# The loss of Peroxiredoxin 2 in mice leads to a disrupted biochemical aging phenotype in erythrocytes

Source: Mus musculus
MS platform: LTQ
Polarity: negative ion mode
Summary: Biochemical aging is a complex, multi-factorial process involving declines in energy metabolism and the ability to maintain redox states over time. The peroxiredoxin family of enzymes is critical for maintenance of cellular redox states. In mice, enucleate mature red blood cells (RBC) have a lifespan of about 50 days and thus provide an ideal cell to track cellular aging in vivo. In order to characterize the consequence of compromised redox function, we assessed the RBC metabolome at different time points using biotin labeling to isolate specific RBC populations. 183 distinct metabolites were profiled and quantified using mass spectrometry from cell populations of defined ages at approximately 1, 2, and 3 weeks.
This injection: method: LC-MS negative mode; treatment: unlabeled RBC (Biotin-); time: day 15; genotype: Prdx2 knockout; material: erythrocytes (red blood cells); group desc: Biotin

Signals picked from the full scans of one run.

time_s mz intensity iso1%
48 415.2 1.9e3 -
48 502.4 1.4e3 -
48 207.3 1.2e4 -
48 253.2 8.5e3 -
48 225.2 7.5e3 -
48 196.1 3.6e3 -
48 333.5 1.7e3 -
48 360.9 1.6e3 -
48 252.4 1.4e3 -
48 206.3 1.7e3 -
49 311.3 3.3e3 -
49 264.1 2.4e3 -
49 258.2 1.5e3 -
49 266.0 1.5e3 -
49 327.9 1.1e4 -
49 457.1 5.7e3 -
49 260.1 2.9e3 -
49 325.8 1.6e3 -
49 402.0 1.6e3 40
49 287.0 1.5e3 -
50 175.0 7.2e3 -
50 312.1 4.0e3 -
50 351.2 1.3e3 -
50 243.2 3.6e3 -
50 295.2 1.8e3 -
52 216.2 1.6e3 -
52 524.2 1.5e3 -
53 643.1 3.2e3 41
53 288.2 3.1e3 -
53 558.1 1.6e3 -
55 536.2 2.7e3 29
56 116.2 6.3e3 -
56 275.9 1.3e3 -
56 543.8 2.9e3 28
57 263.2 9.1e3 -
57 466.7 1.6e3 -
57 204.0 1.4e3 -
57 804.2 1.4e3 45
57 268.0 1.3e3 -
57 247.9 5.5e3 -
57 364.0 4.1e3 26
57 224.1 2.9e3 -
57 247.2 2.3e3 -
57 357.8 2.0e3 -
58 296.2 1.6e3 -
58 202.1 2.5e3 -
58 260.3 1.9e3 -
59 487.0 1.7e3 34
59 360.1 1.5e3 -
59 360.7 1.5e3 -
60 156.3 2.2e3 -
60 188.9 4.5e3 -
60 160.3 2.6e3 -
61 245.0 6.4e3 26
61 328.6 1.4e3 -
63 200.2 3.4e3 -
63 434.1 4.0e3 24
63 224.1 3.6e3 -
65 120.3 2.5e3 -
66 216.1 1.5e3 -
66 338.1 4.2e3 36
66 662.9 3.0e3 33
66 239.1 2.1e3 -
66 210.2 2.0e3 -
67 167.1 6.8e3 -
67 325.1 3.5e3 -
67 341.1 2.8e3 35
67 631.0 2.5e3 -
67 250.4 1.8e3 -
67 343.1 1.7e3 -
67 196.3 4.8e3 -
67 633.1 1.6e3 13
68 148.2 6.7e3 -
68 302.1 2.3e3 -
68 235.0 2.2e3 -
68 422.9 2.0e3 -
68 373.1 1.5e3 -
68 247.0 1.7e3 -
68 192.3 1.6e3 -
69 144.3 3.6e3 -
69 251.0 1.9e3 -
69 330.3 1.6e3 -
69 254.4 6.0e3 -
70 381.1 1.9e3 41
71 244.8 2.7e3 -
71 477.0 1.4e3 -
71 500.6 1.3e3 -
72 590.7 1.8e3 -
73 181.1 3.7e3 -
73 235.0 2.3e3 -
73 270.3 1.9e3 -
73 309.0 1.9e3 -
73 271.1 2.9e3 -
73 293.1 2.2e3 -
74 513.1 1.4e3 -
75 180.1 5.1e3 -
75 447.2 1.7e3 -
75 748.1 1.5e3 -
76 287.8 1.6e3 -
76 303.4 1.3e3 -
76 236.1 7.0e3 -
76 242.2 6.7e3 -
76 326.1 4.8e3 -
76 566.1 2.3e3 -
76 252.1 1.6e3 -
76 355.0 1.5e3 -
76 285.4 1.4e3 -
76 359.1 1.3e3 -
77 214.1 4.9e3 -
77 458.6 1.9e3 -
77 264.1 1.5e3 -
78 396.7 2.6e3 -
78 696.4 1.5e3 39
78 268.0 1.3e3 -
79 682.1 3.6e3 -
79 540.1 2.5e3 -
79 699.8 2.2e3 31
79 692.0 1.8e3 -
79 680.0 1.5e3 32
79 757.3 1.5e3 77
79 744.0 1.4e3 -
80 350.1 2.5e3 -
80 683.7 1.8e3 -
80 224.2 4.5e3 -
81 258.7 1.4e3 -
81 327.0 2.2e3 -
81 365.1 1.3e3 -
82 304.7 6.1e3 -
82 289.0 3.9e3 -
82 309.3 2.4e3 -
82 342.9 2.1e3 -
82 306.1 1.9e3 -
82 280.2 1.6e3 -
82 466.0 6.3e3 43
82 279.2 4.2e3 -
82 300.8 2.1e3 -
82 262.1 1.4e3 -
82 206.4 1.3e3 -
82 156.2 1.3e3 -
83 407.0 3.1e3 31
83 461.7 1.7e3 -
83 222.9 6.8e3 -
83 437.0 6.1e3 25
83 240.0 1.3e3 -
84 670.2 2.5e3 -
84 160.3 1.9e3 -
85 402.3 6.0e3 19
85 267.0 5.7e3 -
85 222.2 2.7e3 -
85 266.3 2.6e3 -
85 305.3 2.2e3 -
85 376.3 1.4e3 -
85 194.2 9.1e3 -
85 178.3 7.5e3 -
85 233.1 2.5e3 -
85 559.3 2.5e3 -
85 264.2 1.8e3 -
85 320.4 1.8e3 -
85 130.2 1.2e4 -
85 270.1 2.4e3 -
85 351.2 1.6e3 -
86 207.2 5.0e3 -
86 176.1 2.2e3 -
86 350.1 2.1e3 -
86 192.2 1.9e3 -
86 208.1 1.5e3 -
87 223.1 2.7e3 -
87 261.0 2.0e3 -
88 238.1 3.7e3 -
89 325.2 1.4e3 -
89 320.5 1.4e3 -
90 254.5 7.1e3 -
90 480.1 4.8e3 38
90 316.6 2.1e3 -
90 300.6 1.9e3 -
90 228.0 6.1e3 -
90 267.1 5.2e3 -
90 301.0 2.4e3 -
90 268.2 1.7e3 -
91 302.2 2.3e3 -
91 378.2 1.6e3 -
91 160.3 1.4e3 -
92 363.1 6.2e3 -
92 242.2 2.4e3 -
92 240.1 1.4e3 -
92 237.1 2.9e3 -
92 355.1 1.9e3 -
93 259.1 8.7e3 17
93 299.3 1.5e3 -
93 352.2 1.3e3 -
93 239.1 2.2e3 -
94 353.2 3.7e3 -
94 156.3 2.7e3 -
95 701.5 2.1e3 -
95 244.2 1.6e3 -
96 236.2 2.9e3 -
97 420.1 2.7e3 37
99 316.8 2.2e3 -
99 193.1 2.8e3 -
99 160.2 1.9e3 -
